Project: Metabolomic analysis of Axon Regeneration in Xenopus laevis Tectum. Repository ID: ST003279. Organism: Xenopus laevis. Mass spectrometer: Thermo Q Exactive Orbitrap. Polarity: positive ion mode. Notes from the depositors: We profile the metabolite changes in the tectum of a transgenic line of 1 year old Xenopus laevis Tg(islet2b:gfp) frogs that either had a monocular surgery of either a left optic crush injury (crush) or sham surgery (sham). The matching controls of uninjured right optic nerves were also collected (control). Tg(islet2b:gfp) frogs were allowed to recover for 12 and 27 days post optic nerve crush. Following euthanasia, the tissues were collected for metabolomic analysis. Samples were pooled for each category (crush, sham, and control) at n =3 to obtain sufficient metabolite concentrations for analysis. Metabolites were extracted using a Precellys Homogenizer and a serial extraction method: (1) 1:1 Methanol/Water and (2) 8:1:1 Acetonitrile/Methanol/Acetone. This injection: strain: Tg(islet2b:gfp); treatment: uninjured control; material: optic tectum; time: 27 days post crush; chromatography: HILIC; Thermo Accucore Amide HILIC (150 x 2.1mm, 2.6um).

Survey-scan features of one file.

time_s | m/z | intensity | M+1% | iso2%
166 | 71.0820 | 3.6e5 | - | -
166 | 685.3904 | 3.4e5 | 44 | -
166 | 631.2991 | 3.2e5 | 48 | 34
166 | 537.3380 | 3.1e5 | 18 | -
166 | 527.2728 | 3.0e5 | - | -
166 | 110.0713 | 2.5e5 | - | -
166 | 499.2203 | 2.1e5 | - | -
169 | 100.1122 | 4.4e5 | - | -
177 | 300.2006 | 2.1e6 | 9 | -
177 | 346.3091 | 2.0e6 | 23 | -
177 | 388.2525 | 2.0e6 | 15 | -
177 | 313.3200 | 1.8e6 | 18 | -
177 | 111.0917 | 1.8e6 | 7 | -
177 | 299.3046 | 1.6e6 | 22 | -
177 | 273.1663 | 1.5e6 | 15 | -
177 | 258.2782 | 1.5e6 | 16 | -
177 | 118.1226 | 1.5e6 | - | -
177 | 217.1040 | 1.4e6 | 6 | -
177 | 432.2787 | 1.4e6 | 21 | -
177 | 271.2734 | 1.4e6 | 18 | -
177 | 102.1279 | 1.4e6 | - | -
177 | 314.3041 | 1.4e6 | 26 | -
177 | 118.0862 | 1.4e6 | - | -
177 | 285.2891 | 1.3e6 | 19 | -
177 | 263.0880 | 1.3e6 | 17 | -
177 | 532.3824 | 1.3e6 | 25 | -
177 | 88.1124 | 1.3e6 | - | -
177 | 240.1797 | 1.2e6 | 12 | -
177 | 305.1559 | 1.2e6 | 12 | -
177 | 326.3769 | 1.2e6 | 22 | -
177 | 208.1173 | 1.1e6 | 3 | -
177 | 620.4345 | 1.1e6 | 28 | -
177 | 576.4085 | 1.1e6 | 36 | -
177 | 368.4237 | 1.1e6 | 26 | -
177 | 318.2781 | 1.1e6 | 24 | -
177 | 261.1299 | 1.1e6 | 15 | -
177 | 476.3047 | 1.1e6 | 17 | -
177 | 132.1016 | 1.0e6 | - | -
177 | 203.1748 | 1.0e6 | - | -
177 | 182.1898 | 1.0e6 | - | -
177 | 79.9901 | 1.0e6 | - | -
177 | 126.1275 | 9.9e5 | - | -
177 | 328.2317 | 9.7e5 | - | -
177 | 308.2420 | 9.6e5 | 16 | -
177 | 348.3248 | 9.2e5 | 24 | -
177 | 488.3563 | 9.1e5 | 30 | -
177 | 116.1070 | 9.0e5 | - | -
177 | 196.2054 | 8.8e5 | 19 | -
177 | 270.2782 | 8.6e5 | 19 | 29
177 | 353.1440 | 8.6e5 | 27 | -
177 | 195.1486 | 8.6e5 | 12 | -
177 | 212.1485 | 8.4e5 | - | -
177 | 102.0551 | 8.3e5 | - | -
177 | 312.2885 | 8.1e5 | 14 | -
177 | 193.1330 | 8.0e5 | 12 | -
177 | 296.2421 | 7.9e5 | 13 | -
177 | 251.1844 | 7.8e5 | - | -
177 | 566.3435 | 7.7e5 | 27 | 28
177 | 664.4607 | 7.5e5 | 32 | -
177 | 366.2908 | 7.4e5 | 27 | 42
177 | 242.2833 | 7.2e5 | - | -
177 | 114.1277 | 6.8e5 | - | -
177 | 296.2937 | 6.7e5 | 18 | -
177 | 313.1974 | 6.7e5 | - | -
177 | 338.2595 | 6.7e5 | 32 | 30
177 | 144.9817 | 6.6e5 | - | -
177 | 268.2108 | 6.6e5 | - | -
177 | 610.3695 | 6.6e5 | 28 | 24
177 | 520.3308 | 6.5e5 | 20 | -
177 | 349.1819 | 6.4e5 | - | -
177 | 365.1559 | 6.2e5 | - | -
177 | 155.1174 | 6.1e5 | - | -
177 | 270.3144 | 6.0e5 | 23 | -
177 | 195.1221 | 5.7e5 | - | -
177 | 337.1451 | 5.7e5 | 20 | -
177 | 342.3354 | 5.6e5 | - | -
177 | 374.3403 | 5.4e5 | - | -
177 | 158.1535 | 5.3e5 | - | -
177 | 409.1819 | 5.2e5 | - | -
177 | 597.3376 | 5.1e5 | 30 | -
177 | 127.1228 | 5.1e5 | - | -
177 | 654.3956 | 5.1e5 | 33 | 28
177 | 277.1130 | 5.0e5 | - | -
177 | 444.3304 | 5.0e5 | 26 | -
177 | 522.3174 | 4.9e5 | 30 | 32
177 | 393.2078 | 4.9e5 | - | -
177 | 153.1381 | 4.9e5 | - | -
177 | 278.0663 | 4.8e5 | - | -
177 | 239.1481 | 4.8e5 | - | -
177 | 553.3117 | 4.8e5 | - | -
177 | 321.1298 | 4.8e5 | 25 | -
177 | 230.2471 | 4.6e5 | - | -
177 | 285.3270 | 4.6e5 | - | -
177 | 312.3612 | 4.5e5 | 27 | -
177 | 641.3639 | 4.5e5 | - | -
177 | 119.1178 | 4.4e5 | - | -
177 | 91.0544 | 4.4e5 | - | -
177 | 372.2577 | 4.4e5 | - | -
177 | 334.2858 | 4.2e5 | - | -
177 | 148.0964 | 4.2e5 | - | -
177 | 453.2078 | 4.2e5 | - | -
177 | 330.3143 | 4.1e5 | - | -
177 | 215.1247 | 4.1e5 | - | -
177 | 708.4866 | 4.1e5 | 49 | -
177 | 71.0820 | 4.0e5 | - | -
177 | 336.2730 | 4.0e5 | - | -
177 | 302.2832 | 3.9e5 | - | -
177 | 316.3199 | 3.8e5 | - | -
177 | 587.2726 | 3.8e5 | - | -
177 | 564.3570 | 3.8e5 | 26 | -
177 | 478.2912 | 3.7e5 | - | -
177 | 331.2078 | 3.7e5 | - | -
177 | 286.3094 | 3.6e5 | - | -
177 | 631.2984 | 3.5e5 | - | -
177 | 172.1690 | 3.5e5 | - | -
177 | 698.4214 | 3.4e5 | - | -
177 | 255.1558 | 3.4e5 | - | -
177 | 129.1384 | 3.3e5 | - | -
177 | 202.1795 | 3.3e5 | - | -
177 | 155.1441 | 3.3e5 | - | -
177 | 228.2315 | 3.3e5 | - | -
177 | 272.2937 | 3.3e5 | - | -
177 | 205.0788 | 3.2e5 | - | -
177 | 685.3899 | 3.2e5 | - | -
177 | 493.3116 | 3.2e5 | - | -
177 | 437.2342 | 3.1e5 | - | -
177 | 277.1040 | 3.1e5 | - | -
177 | 497.2340 | 3.1e5 | - | -
177 | 509.2858 | 3.0e5 | - | -
177 | 159.1124 | 3.0e5 | - | -
177 | 388.3923 | 3.0e5 | - | -
177 | 144.1379 | 2.9e5 | - | -
177 | 101.1075 | 2.9e5 | - | -
177 | 400.3044 | 2.8e5 | - | -
177 | 675.3250 | 2.8e5 | - | -
177 | 340.3924 | 2.7e5 | - | -
177 | 371.0910 | 2.7e5 | - | -
177 | 537.3377 | 2.7e5 | - | -
177 | 472.3615 | 2.7e5 | - | -
177 | 428.3353 | 2.6e5 | - | -
177 | 449.2857 | 2.6e5 | - | -
177 | 252.1432 | 2.6e5 | - | -
177 | 376.3561 | 2.6e5 | - | -
177 | 200.2366 | 2.6e5 | - | -
177 | 254.2834 | 2.5e5 | - | -
177 | 110.0713 | 2.5e5 | - | -
177 | 138.0910 | 2.4e5 | - | -
177 | 416.2838 | 2.4e5 | - | -
177 | 132.0029 | 2.4e5 | - | -
177 | 146.9799 | 2.4e5 | - | -
177 | 752.5128 | 2.3e5 | 55 | -
177 | 212.2002 | 2.3e5 | - | -
177 | 527.2724 | 2.2e5 | - | -
177 | 242.2469 | 2.2e5 | - | -
177 | 280.2991 | 2.2e5 | - | -
177 | 206.1016 | 2.2e5 | - | -
177 | 186.1847 | 2.1e5 | - | -
177 | 160.1328 | 2.1e5 | - | -
177 | 543.2467 | 2.1e5 | - | -
177 | 550.6264 | 2.1e5 | - | -
177 | 608.3831 | 2.0e5 | - | -
177 | 340.3198 | 2.0e5 | - | -
177 | 121.9743 | 2.0e5 | - | -
177 | 362.3039 | 2.0e5 | - | -
177 | 128.1431 | 2.0e5 | - | -
177 | 571.2987 | 1.9e5 | - | -
177 | 336.2828 | 1.9e5 | - | -
177 | 462.2964 | 1.8e5 | - | -
177 | 272.2575 | 1.8e5 | - | -
177 | 729.4164 | 1.8e5 | - | -
177 | 190.1068 | 1.8e5 | - | -
177 | 387.0858 | 1.8e5 | - | -
177 | 460.3096 | 1.8e5 | - | -
177 | 99.0555 | 1.8e5 | - | -
177 | 280.1899 | 1.8e5 | - | -
177 | 181.1693 | 1.8e5 | - | -
177 | 481.2601 | 1.7e5 | - | -
177 | 291.2152 | 1.7e5 | - | -
177 | 155.1538 | 1.7e5 | - | -
180 | 69.0453 | 2.1e6 | - | -
180 | 285.3275 | 3.5e5 | - | -
180 | 137.0455 | 1.9e5 | - | -
181 | 84.0578 | 3.2e5 | - | -
184 | 100.0870 | 5.3e5 | - | -
188 | 86.0967 | 2.1e6 | - | -
188 | 318.2909 | 2.1e6 | 19 | 31
188 | 69.0452 | 1.6e6 | - | -
188 | 352.1810 | 1.5e6 | 18 | -
188 | 360.3609 | 1.4e6 | 29 | -
188 | 146.1170 | 1.1e6 | - | -
188 | 228.2677 | 1.0e6 | - | -
188 | 233.2003 | 8.5e5 | 20 | -
188 | 282.3144 | 7.7e5 | 20 | -
188 | 346.3090 | 6.7e5 | 24 | -
188 | 348.3246 | 4.5e5 | 25 | -
188 | 318.2778 | 4.1e5 | - | -
188 | 79.9901 | 3.8e5 | - | -
188 | 263.0878 | 3.5e5 | - | -
188 | 325.1532 | 3.4e5 | - | -
188 | 476.3046 | 3.2e5 | 24 | -
